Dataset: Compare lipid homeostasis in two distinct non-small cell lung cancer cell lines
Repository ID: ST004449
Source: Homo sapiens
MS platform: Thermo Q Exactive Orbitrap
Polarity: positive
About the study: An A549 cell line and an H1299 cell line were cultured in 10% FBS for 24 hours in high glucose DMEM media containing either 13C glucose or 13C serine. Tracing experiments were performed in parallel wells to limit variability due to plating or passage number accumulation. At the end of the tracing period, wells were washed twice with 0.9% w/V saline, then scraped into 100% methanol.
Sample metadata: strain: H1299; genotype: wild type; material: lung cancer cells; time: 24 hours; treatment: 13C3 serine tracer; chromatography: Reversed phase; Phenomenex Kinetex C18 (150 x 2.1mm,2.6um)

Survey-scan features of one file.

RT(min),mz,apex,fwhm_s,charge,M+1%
14.60,807.6651,2.7e5,4,-,-
14.60,942.7235,2.2e5,6,1,80
14.61,740.6769,8.9e5,13,-,-
14.61,602.5660,7.6e5,6,-,-
14.61,664.6240,5.7e5,5,1,42
14.61,957.7437,3.0e5,8,1,55
14.62,972.7720,1.6e6,12,-,-
14.62,586.5456,1.4e6,6,-,-
14.62,632.6352,4.9e5,5,1,52
14.62,650.6459,3.6e5,5,1,54
14.62,581.5140,1.9e5,6,-,-
14.63,1118.7938,9.1e5,7,1,78
14.63,733.5954,6.2e5,7,1,50
14.63,1061.8104,1.7e5,17,-,-
14.63,607.5212,1.6e5,5,-,-
14.64,567.5286,6.7e5,5,-,-
14.64,986.7511,4.1e5,6,1,65
14.64,622.6136,3.1e5,6,-,-
14.64,1160.3431,2.1e5,5,1,105
14.64,624.6207,2.1e5,8,-,-
14.64,605.6060,2.0e5,5,-,-
14.64,977.7278,1.6e5,12,1,95
14.65,806.6478,1.4e6,5,1,59
14.65,973.7759,1.3e6,12,1,50
14.65,601.5197,7.2e5,11,1,54
14.65,641.5116,3.7e5,8,1,43
14.65,606.6091,2.2e5,6,-,-
14.65,572.4498,1.8e5,15,-,-
14.65,878.6660,1.2e6,20,1,44
14.65,849.6195,2.4e5,5,-,-
14.66,794.6049,1.6e6,9,-,-
14.66,732.5916,1.2e6,6,-,-
14.66,1368.3849,2.7e5,5,1,131
14.66,900.6484,1.8e5,25,-,-
14.67,809.6262,1.9e5,3,-,-
14.68,1371.3834,3.6e5,5,1,58
14.69,782.6016,1.2e6,9,1,49
14.69,799.6052,8.2e5,7,1,66
14.69,1162.8224,4.1e5,5,1,79
14.69,820.5836,2.1e5,16,-,-
14.70,630.6185,1.5e6,6,-,-
14.70,877.6640,1.5e6,20,-,-
14.70,632.6247,1.3e6,5,1,35
14.70,648.6292,1.3e6,5,-,-
14.70,686.5720,1.1e6,10,1,50
14.70,650.6356,1.0e6,6,1,39
14.70,649.6331,9.2e5,5,-,-
14.70,850.6276,5.0e5,7,-,-
14.70,918.6861,2.7e5,8,-,-
14.70,899.6456,2.5e5,19,-,-
14.70,656.6189,2.1e5,7,-,-
14.70,703.5751,1.6e5,9,-,-
14.71,631.6220,1.1e6,5,-,-
14.71,856.7240,1.6e5,15,-,-
14.72,1644.3479,2.9e5,4,1,95
14.72,966.6958,2.1e5,18,1,78
14.72,535.5450,1.8e5,13,-,-
14.72,927.9196,1.6e5,17,-,-
14.74,509.4931,9.1e5,5,1,39
14.74,527.5035,6.2e5,5,1,48
14.74,619.5298,3.2e5,12,1,44
14.75,916.6794,1.3e6,9,1,64
14.75,830.6069,2.7e5,6,1,58
14.76,874.6531,1.4e6,20,-,-
14.76,809.6513,1.0e6,7,1,35
14.76,600.5201,7.9e5,12,-,-
14.76,576.5715,4.1e5,5,1,33
14.77,589.5192,1.0e6,6,1,40
14.77,629.5117,3.2e5,5,1,39
14.77,594.5823,2.9e5,5,1,46
14.77,850.5705,2.1e5,7,1,61
14.79,575.4309,4.6e5,5,1,42
14.79,685.6950,2.5e5,6,-,-
14.79,901.6725,1.7e5,10,-,-
14.80,591.6205,2.4e5,5,-,-
14.81,846.5998,3.8e5,5,1,45
14.81,648.6171,2.8e5,5,-,-
14.81,812.6549,2.6e5,9,-,-
14.81,592.6239,1.6e5,2,-,-
14.82,821.7349,6.9e5,7,-,-
14.82,896.6365,2.9e5,19,-,-
14.82,758.6069,2.5e5,14,-,-
14.82,900.6692,1.8e5,25,-,-
14.82,589.5500,1.6e5,5,-,-
14.83,569.5142,1.1e6,6,1,44
14.83,602.5873,1.1e6,8,1,46
14.83,620.5978,9.0e5,8,1,52
14.83,762.6374,4.6e5,6,-,-
14.83,904.6808,3.4e5,13,-,-
14.83,871.6384,2.7e5,8,-,-
14.83,665.5978,2.6e5,4,-,-
14.85,903.6803,3.2e5,25,-,-
14.86,899.7903,5.6e5,37,-,-
14.86,870.6361,4.9e5,6,-,-
14.86,607.4702,3.2e5,6,1,45
14.86,832.6224,2.8e5,7,1,54
14.86,642.5796,2.3e5,4,-,-
14.86,830.6060,2.2e5,6,-,-
14.86,893.6265,2.1e5,9,1,64
14.86,854.6638,5.2e5,17,1,60
